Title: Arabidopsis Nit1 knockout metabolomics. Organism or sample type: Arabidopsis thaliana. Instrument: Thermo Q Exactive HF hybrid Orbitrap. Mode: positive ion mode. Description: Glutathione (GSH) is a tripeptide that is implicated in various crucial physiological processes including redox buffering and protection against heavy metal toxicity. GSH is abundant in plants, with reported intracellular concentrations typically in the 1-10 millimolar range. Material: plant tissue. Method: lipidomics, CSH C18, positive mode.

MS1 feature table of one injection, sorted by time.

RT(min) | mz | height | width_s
2.51 | 282.2797 | 4.8e5 | 3
2.52 | 758.4615 | 2.2e6 | 3
2.52 | 354.3371 | 8.0e5 | 3
2.52 | 565.4049 | 1.1e6 | 4
2.53 | 141.0006 | 3.4e6 | 36
2.55 | 301.1413 | 2.3e6 | 9
2.55 | 848.5063 | 5.4e5 | 4
2.55 | 270.2796 | 5.8e5 | 3
2.57 | 483.2249 | 4.9e5 | 5
2.57 | 376.3193 | 4.8e5 | 3
2.58 | 313.2740 | 3.7e6 | 3
2.58 | 683.5445 | 3.0e6 | 3
2.58 | 163.1330 | 1.4e6 | 5
2.58 | 745.5151 | 1.1e6 | 4
2.58 | 369.2406 | 6.9e5 | 3
2.58 | 515.3966 | 5.3e5 | 2
2.58 | 337.2930 | 5.0e5 | 3
2.58 | 735.4865 | 4.7e5 | 3
2.59 | 802.5235 | 8.3e5 | 4
2.59 | 239.2370 | 5.9e5 | 3
2.60 | 660.4221 | 2.4e6 | 3
2.60 | 593.2766 | 1.2e6 | 3
2.60 | 140.0684 | 8.6e5 | 3
2.61 | 682.4039 | 8.2e5 | 4
2.61 | 768.4814 | 6.9e5 | 3
2.61 | 618.4247 | 4.8e5 | 5
2.61 | 674.4639 | 2.1e6 | 3
2.61 | 415.2371 | 5.6e5 | 6
2.61 | 421.2544 | 5.4e5 | 5
2.62 | 679.4191 | 2.4e6 | 2
2.63 | 600.4177 | 4.6e6 | 4
2.63 | 801.4766 | 1.3e6 | 3
2.63 | 799.4619 | 1.2e6 | 3
2.63 | 150.3535 | 9.7e5 | 3
2.63 | 285.2216 | 9.2e5 | 4
2.63 | 585.4219 | 8.0e5 | 5
2.63 | 150.3574 | 6.3e5 | 3
2.63 | 639.4041 | 6.3e5 | 16
2.64 | 806.4588 | 1.4e6 | 3
2.64 | 828.4405 | 6.7e5 | 3
2.64 | 1064.0957 | 5.4e5 | 21
2.65 | 696.4819 | 1.3e6 | 3
2.68 | 778.5112 | 3.4e6 | 3
2.68 | 599.4318 | 1.3e6 | 2
2.68 | 581.4209 | 9.4e5 | 3
2.68 | 806.5422 | 6.1e5 | 2
2.69 | 761.4839 | 9.5e5 | 3
2.71 | 282.2219 | 1.5e6 | 3
2.71 | 419.2775 | 4.5e5 | 3
2.73 | 520.2833 | 4.5e5 | 3
2.74 | 141.0006 | 3.3e6 | 25
2.74 | 666.4349 | 8.1e5 | 3
2.74 | 790.5240 | 4.7e5 | 3
2.76 | 654.4349 | 3.5e6 | 3
2.76 | 676.4171 | 1.0e6 | 3
2.77 | 623.4078 | 2.7e6 | 6
2.77 | 379.2822 | 1.3e6 | 3
2.77 | 565.4046 | 8.2e5 | 12
2.77 | 646.4843 | 7.3e5 | 4
2.77 | 786.4860 | 5.1e5 | 2
2.78 | 973.5505 | 5.1e5 | 3
2.78 | 678.4711 | 4.7e5 | 4
2.80 | 783.4663 | 2.7e6 | 3
2.80 | 778.5112 | 9.7e5 | 3
2.82 | 599.4100 | 5.2e6 | 2
2.83 | 408.3089 | 4.3e6 | 3
2.83 | 270.2431 | 2.8e6 | 2
2.83 | 748.4770 | 2.7e6 | 3
2.83 | 770.4591 | 8.8e5 | 2
2.83 | 227.2120 | 5.7e5 | 3
2.83 | 250.1780 | 5.7e5 | 2
2.83 | 473.4321 | 5.3e5 | 2
2.83 | 430.3643 | 4.8e5 | 3
2.83 | 226.1804 | 4.2e6 | 2
2.83 | 244.1911 | 9.6e5 | 2
2.83 | 208.1701 | 5.4e5 | 3
2.83 | 209.1541 | 5.2e5 | 3
2.84 | 301.1413 | 3.2e6 | 14
2.86 | 567.4207 | 8.8e5 | 4
2.87 | 379.2823 | 4.4e6 | 3
2.87 | 799.4616 | 8.7e5 | 2
2.88 | 776.5085 | 1.5e6 | 2
2.88 | 374.3269 | 8.5e5 | 3
2.88 | 636.4243 | 8.5e5 | 4
2.88 | 150.3535 | 7.8e5 | 2
2.88 | 357.3003 | 6.5e5 | 3
2.88 | 150.3575 | 5.4e5 | 2
2.89 | 824.5456 | 1.5e6 | 3
2.93 | 324.2173 | 3.0e6 | 31
2.93 | 583.4371 | 2.3e6 | 5
2.93 | 780.5266 | 2.2e6 | 5
2.93 | 745.4895 | 1.4e6 | 5
2.93 | 829.5070 | 7.5e5 | 2
2.93 | 808.5583 | 4.5e5 | 4
2.93 | 801.4777 | 4.3e6 | 3
2.93 | 796.5210 | 2.6e6 | 4
2.93 | 802.5237 | 2.3e6 | 2
2.93 | 760.4767 | 7.2e5 | 2
2.93 | 715.4038 | 5.2e5 | 2
2.94 | 757.4662 | 1.2e6 | 2
2.95 | 326.3056 | 7.1e5 | 2
2.95 | 461.3638 | 4.6e5 | 3
2.96 | 850.5218 | 1.6e6 | 3
2.96 | 734.4614 | 6.5e5 | 2
2.96 | 518.3691 | 5.2e5 | 3
2.96 | 283.2634 | 2.3e6 | 2
2.96 | 334.3105 | 4.8e5 | 2
2.97 | 778.5110 | 3.8e6 | 2
2.97 | 600.4166 | 3.4e6 | 3
2.97 | 599.4099 | 1.6e6 | 5
2.97 | 794.5346 | 1.4e6 | 6
2.97 | 150.3535 | 1.2e6 | 2
2.97 | 181.1224 | 1.1e6 | 3
2.97 | 430.3642 | 1.1e6 | 2
2.97 | 473.4322 | 9.5e5 | 2
2.97 | 150.3574 | 8.5e5 | 2
2.97 | 599.4328 | 8.0e5 | 3
2.97 | 211.1697 | 7.0e5 | 2
2.97 | 761.4837 | 6.9e5 | 5
2.97 | 227.2119 | 6.9e5 | 2
2.97 | 581.4214 | 6.4e5 | 3
2.97 | 193.1589 | 6.4e5 | 2
2.97 | 150.6044 | 5.1e5 | 2
2.97 | 491.3523 | 5.1e5 | 2
2.98 | 431.3847 | 5.1e6 | 2
2.98 | 226.1804 | 4.2e6 | 2
2.98 | 408.3088 | 3.3e6 | 3
2.98 | 270.2430 | 3.2e6 | 2
2.98 | 270.2796 | 8.4e5 | 2
2.98 | 208.1700 | 6.7e5 | 2
2.98 | 209.1540 | 5.2e5 | 2
2.99 | 131.1625 | 8.7e5 | 38
2.99 | 310.3108 | 7.7e5 | 2
2.99 | 584.4408 | 6.9e5 | 2
2.99 | 429.2527 | 4.5e5 | 2
3.00 | 1154.0045 | 4.2e6 | 2
3.00 | 345.3004 | 3.7e6 | 2
3.00 | 801.4778 | 3.6e6 | 4
3.00 | 362.3269 | 2.9e6 | 2
3.00 | 796.5212 | 2.6e6 | 2
3.00 | 975.5660 | 1.9e6 | 5
3.00 | 810.5306 | 1.5e6 | 5
3.00 | 991.5618 | 1.1e6 | 4
3.00 | 986.6062 | 1.1e6 | 3
3.00 | 1161.9996 | 9.7e5 | 2
3.00 | 327.2898 | 8.5e5 | 2
3.00 | 970.6114 | 7.3e5 | 3
3.00 | 1162.3335 | 7.3e5 | 2
3.00 | 611.4676 | 7.2e5 | 3
3.00 | 711.5759 | 5.7e5 | 2
3.00 | 827.4923 | 4.6e5 | 4
3.01 | 829.5072 | 1.0e6 | 3
3.01 | 792.5189 | 8.8e5 | 3
3.01 | 284.2950 | 7.6e5 | 2
3.01 | 435.2703 | 6.6e5 | 3
3.03 | 815.4927 | 2.7e6 | 2
3.03 | 830.4564 | 1.6e6 | 2
3.03 | 652.5007 | 5.7e5 | 2
3.03 | 581.4215 | 4.9e5 | 2
3.04 | 973.5506 | 1.5e6 | 2
3.04 | 736.4773 | 9.0e5 | 2
3.04 | 968.5949 | 6.2e5 | 2
3.05 | 214.0803 | 1.3e6 | 25
3.05 | 745.4897 | 4.8e5 | 3
3.07 | 796.5513 | 1.2e6 | 2
3.07 | 181.1224 | 9.4e5 | 3
3.07 | 150.3536 | 7.1e5 | 3
3.07 | 918.6624 | 6.2e5 | 2
3.07 | 467.2796 | 5.9e5 | 3
3.07 | 491.3527 | 5.5e5 | 2
3.07 | 826.5606 | 5.2e5 | 5
3.07 | 150.3574 | 4.6e5 | 3
3.08 | 827.4928 | 4.9e5 | 6
3.08 | 214.1056 | 4.6e5 | 15
3.09 | 163.1330 | 1.7e6 | 22
3.09 | 490.3847 | 1.0e6 | 3
3.09 | 1084.2302 | 7.8e5 | 3
3.09 | 741.4713 | 5.5e5 | 4
3.09 | 311.2372 | 4.3e6 | 2
3.09 | 780.5265 | 3.7e6 | 2
3.09 | 600.4167 | 2.5e6 | 4
3.09 | 583.4372 | 1.7e6 | 4
3.09 | 854.5552 | 1.4e6 | 4
3.09 | 1082.5736 | 1.2e6 | 3
3.09 | 550.3593 | 5.8e5 | 6
3.09 | 808.5542 | 5.1e5 | 4
3.09 | 422.3841 | 4.6e5 | 2
3.10 | 455.3348 | 5.4e6 | 3
3.10 | 599.4100 | 2.0e6 | 2
3.10 | 450.3793 | 1.9e6 | 3
3.10 | 352.3940 | 1.6e6 | 2
3.10 | 415.3423 | 6.9e5 | 3
3.10 | 607.2921 | 6.1e5 | 2
3.11 | 379.2635 | 1.8e6 | 3
3.11 | 363.2686 | 7.3e5 | 3
3.11 | 302.1446 | 4.6e5 | 4
3.12 | 131.1625 | 9.2e5 | 6
3.13 | 214.0742 | 5.0e5 | 35
3.14 | 757.4659 | 6.1e5 | 3
3.14 | 441.3941 | 9.8e5 | 2
